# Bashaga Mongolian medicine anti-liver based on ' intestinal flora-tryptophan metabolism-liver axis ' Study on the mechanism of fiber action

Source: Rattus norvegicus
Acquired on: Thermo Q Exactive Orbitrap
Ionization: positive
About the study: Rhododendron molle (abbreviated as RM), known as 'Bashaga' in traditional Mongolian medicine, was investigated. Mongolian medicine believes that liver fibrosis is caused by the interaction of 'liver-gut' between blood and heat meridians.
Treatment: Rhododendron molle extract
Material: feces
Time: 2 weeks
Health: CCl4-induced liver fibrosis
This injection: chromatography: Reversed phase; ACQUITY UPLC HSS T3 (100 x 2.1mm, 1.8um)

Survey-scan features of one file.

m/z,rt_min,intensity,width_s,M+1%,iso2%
217.1587,8.30,4.1e5,15,-,-
353.1774,8.30,4.0e5,19,-,-
131.0857,8.30,3.9e5,13,-,-
105.0703,8.30,3.8e5,13,-,-
203.1431,8.30,3.5e5,15,-,-
199.1694,8.30,3.5e5,26,-,-
465.3572,8.30,3.3e5,15,-,-
489.3190,8.30,3.3e5,11,-,-
199.1481,8.30,3.3e5,13,-,-
721.3970,8.30,3.2e5,11,-,-
287.2369,8.30,3.0e5,13,-,-
241.2524,8.30,2.8e5,11,-,-
207.1381,8.30,2.6e5,22,-,-
453.2989,8.30,2.6e5,19,-,-
427.2665,8.30,2.4e5,35,-,-
125.1327,8.30,2.4e5,22,-,-
442.3893,8.30,2.3e5,11,-,-
429.2993,8.30,2.2e5,65,-,-
130.1638,8.30,2.2e5,57,-,-
379.3358,8.30,2.1e5,19,-,-
137.0962,8.30,2.1e5,24,-,-
401.3051,8.30,2.0e5,15,-,-
427.2825,8.30,1.8e5,20,-,-
314.3416,8.30,1.7e5,17,-,-
196.0169,8.30,1.7e5,63,-,-
480.3449,8.34,1.4e6,9,24,-
466.3681,8.34,8.6e5,9,-,-
552.4025,8.34,8.5e5,22,-,-
179.1432,8.34,7.5e5,22,-,-
608.4310,8.34,7.3e5,9,-,-
429.3366,8.34,6.4e5,37,32,-
389.2682,8.34,2.2e5,13,-,-
403.2835,8.34,2.0e5,15,-,-
277.2162,8.38,1.8e6,26,19,-
317.2087,8.38,9.5e5,24,-,-
265.1797,8.38,2.2e5,24,-,-
166.9909,8.38,1.9e5,96,-,-
295.2268,8.41,1.1e6,24,23,-
377.2686,8.41,5.9e5,9,-,-
484.3845,8.41,4.8e5,9,-,-
489.3575,8.41,1.8e5,43,-,-
455.3154,8.45,2.2e6,9,31,-
372.3834,8.45,1.6e6,11,25,-
371.3673,8.45,1.2e6,130,-,-
397.3466,8.45,7.8e5,30,37,-
471.3457,8.45,7.7e5,11,33,-
440.3587,8.45,6.7e5,9,-,-
221.1172,8.45,5.6e5,6,-,-
345.7057,8.45,4.9e5,22,-,-
375.2508,8.45,3.8e5,19,-,-
431.3526,8.45,3.5e5,9,-,-
161.0961,8.45,3.4e5,15,-,-
267.2319,8.45,3.2e5,22,-,-
569.4310,8.45,2.9e5,52,-,-
416.3604,8.45,2.5e5,28,-,-
441.2998,8.48,2.4e6,9,31,-
341.2839,8.48,2.0e6,11,-,-
439.3205,8.48,1.3e6,11,-,-
373.2731,8.48,8.1e5,52,30,-
335.2791,8.48,6.4e5,6,-,-
468.3084,8.48,6.0e5,9,-,-
396.3324,8.48,5.4e5,11,-,-
312.2533,8.48,5.2e5,24,-,-
413.2664,8.48,4.7e5,11,-,-
197.1538,8.48,4.5e5,13,-,-
630.4416,8.48,4.4e5,9,-,-
313.2356,8.48,3.8e5,11,-,-
225.1849,8.48,3.8e5,22,-,-
263.2008,8.48,2.9e5,24,-,-
183.1381,8.48,2.9e5,19,-,-
459.3104,8.48,2.2e5,15,-,-
522.4518,8.48,2.2e5,11,-,-
155.1067,8.48,2.0e5,15,-,-
139.1119,8.48,2.0e5,33,-,-
369.3149,8.48,2.0e5,15,-,-
739.3755,8.48,1.9e5,13,-,-
104.0308,8.48,1.8e5,28,-,-
464.2848,8.48,1.8e5,28,-,-
130.1552,8.48,1.8e5,22,-,-
355.1777,8.52,2.4e6,9,16,37
330.2637,8.52,2.2e6,11,-,-
272.2583,8.52,1.5e6,9,-,-
378.2316,8.52,8.9e5,11,-,-
396.2044,8.52,8.9e5,11,-,-
501.3556,8.52,8.3e5,22,27,-
210.1328,8.52,6.9e5,11,-,-
635.4557,8.52,6.1e5,6,-,-
314.2875,8.52,4.5e5,11,-,-
221.2264,8.52,4.1e5,11,-,-
111.1172,8.52,4.1e5,22,-,-
211.1693,8.52,4.1e5,22,-,-
195.1383,8.52,4.0e5,13,-,-
185.1538,8.52,3.8e5,26,-,-
343.2217,8.52,3.2e5,13,-,-
153.1274,8.52,2.8e5,24,-,-
198.6249,8.52,2.7e5,9,-,-
169.1223,8.52,2.7e5,22,-,-
398.1994,8.52,2.6e5,9,-,-
171.1381,8.52,2.6e5,22,-,-
394.2037,8.52,2.4e5,9,-,-
179.1796,8.52,2.4e5,17,-,-
329.2687,8.52,2.1e5,9,-,-
189.6194,8.52,2.0e5,13,-,-
464.3137,8.56,2.2e6,11,25,-
469.2928,8.56,1.4e6,26,-,-
717.3956,8.56,7.7e5,20,39,-
568.4271,8.56,6.7e5,56,-,-
469.3297,8.56,6.3e5,20,36,-
586.4155,8.56,6.2e5,9,-,-
322.2740,8.56,6.0e5,11,-,-
453.3574,8.56,5.4e5,9,-,-
418.2693,8.56,4.3e5,52,-,-
385.3099,8.56,2.7e5,20,-,-
491.2746,8.56,2.5e5,22,-,-
195.9936,8.56,2.0e5,41,-,-
286.2375,8.59,5.6e5,7,-,-
316.1832,8.59,4.7e5,28,-,-
384.3834,8.59,2.9e5,17,-,-
251.2369,8.59,2.4e5,20,-,-
400.3291,8.59,2.2e5,17,-,-
391.3204,8.63,1.4e6,9,-,-
542.3900,8.63,6.3e5,11,-,-
247.2419,8.63,3.4e5,11,-,-
203.1065,8.63,3.0e5,22,-,-
443.3163,8.63,2.5e5,9,-,-
365.1359,8.63,2.4e5,9,-,-
373.3102,8.63,2.4e5,13,-,-
484.3421,8.67,1.3e6,9,34,-
453.3186,8.67,9.8e5,11,-,-
225.0910,8.67,6.1e5,7,-,-
265.2526,8.67,5.7e5,11,-,-
283.2631,8.67,3.5e5,9,-,-
500.3798,8.67,2.5e5,28,-,-
649.4643,8.67,1.7e5,24,-,-
371.2949,8.70,1.6e6,9,23,-
498.3635,8.70,1.0e6,11,-,-
510.3552,8.70,9.9e5,9,26,-
456.4046,8.70,6.1e5,15,-,-
112.5200,8.70,5.3e5,39,-,-
548.3707,8.70,4.8e5,11,-,-
209.0961,8.70,4.5e5,13,-,-
375.2894,8.70,2.5e5,13,-,-
335.2193,8.70,2.4e5,35,-,-
306.1910,8.70,1.8e5,72,-,-
146.0601,8.74,3.4e5,11,-,-
506.3600,8.74,2.3e5,15,-,-
192.0655,8.74,2.2e5,11,-,-
255.2318,8.74,1.7e5,13,-,-
374.2249,8.77,1.7e6,28,13,-
454.3375,8.77,1.1e6,11,-,-
774.4835,8.77,8.5e5,11,41,-
369.2789,8.77,6.7e5,7,-,-
349.2349,8.77,6.1e5,20,-,-
209.1900,8.77,6.0e5,15,-,-
481.3286,8.77,5.6e5,11,-,-
481.2929,8.77,3.6e5,22,-,-
517.3879,8.77,2.5e5,33,-,-
497.3236,8.77,2.2e5,13,-,-
844.4887,8.77,1.7e5,28,-,-
198.0173,8.77,1.7e5,11,-,-
264.1593,8.77,1.7e5,35,-,-
439.3571,8.81,2.4e6,9,35,-
401.3050,8.81,2.2e6,7,-,-
421.3463,8.81,6.0e5,20,38,-
747.4419,8.81,4.9e5,28,46,-
508.3767,8.81,4.5e5,11,-,-
201.9758,8.81,3.5e5,83,-,-
387.2892,8.81,3.3e5,13,-,-
297.2424,8.85,2.4e6,11,17,-
195.1745,8.85,1.8e6,11,-,-
351.2893,8.85,1.6e6,7,-,-
578.4179,8.85,1.1e6,11,31,-
399.2718,8.85,4.4e5,9,-,-
247.1693,8.85,3.1e5,9,-,-
239.2369,8.85,3.0e5,24,-,-
359.2782,8.85,2.4e5,9,-,-
339.3453,8.85,1.9e5,17,-,-
328.3208,8.85,1.8e5,15,-,-
427.3894,8.88,2.1e6,11,25,-
423.3257,8.88,1.6e6,11,35,-
361.2736,8.88,1.2e6,9,-,-
410.3114,8.88,1.1e6,9,20,-
385.3465,8.88,8.7e5,15,21,-
319.2245,8.88,7.4e5,13,-,-
359.2581,8.88,7.3e5,11,-,-
391.3206,8.88,7.3e5,9,-,-
398.2427,8.88,5.7e5,7,-,-
162.0221,8.88,3.7e5,9,-,-
333.2788,8.88,3.4e5,26,-,-
324.3260,8.88,3.0e5,20,-,-
331.2629,8.88,2.3e5,30,-,-
253.0970,8.88,1.8e5,41,-,-
507.3677,8.88,1.8e5,52,-,-
415.2833,8.88,1.8e5,22,-,-
114.1280,8.88,1.7e5,39,-,-
312.3260,8.92,2.2e6,24,22,-
455.3522,8.92,1.1e6,11,-,-
345.2039,8.92,1.1e6,30,-,-
775.4373,8.92,7.2e5,20,57,-
200.2277,8.92,6.5e5,43,-,-
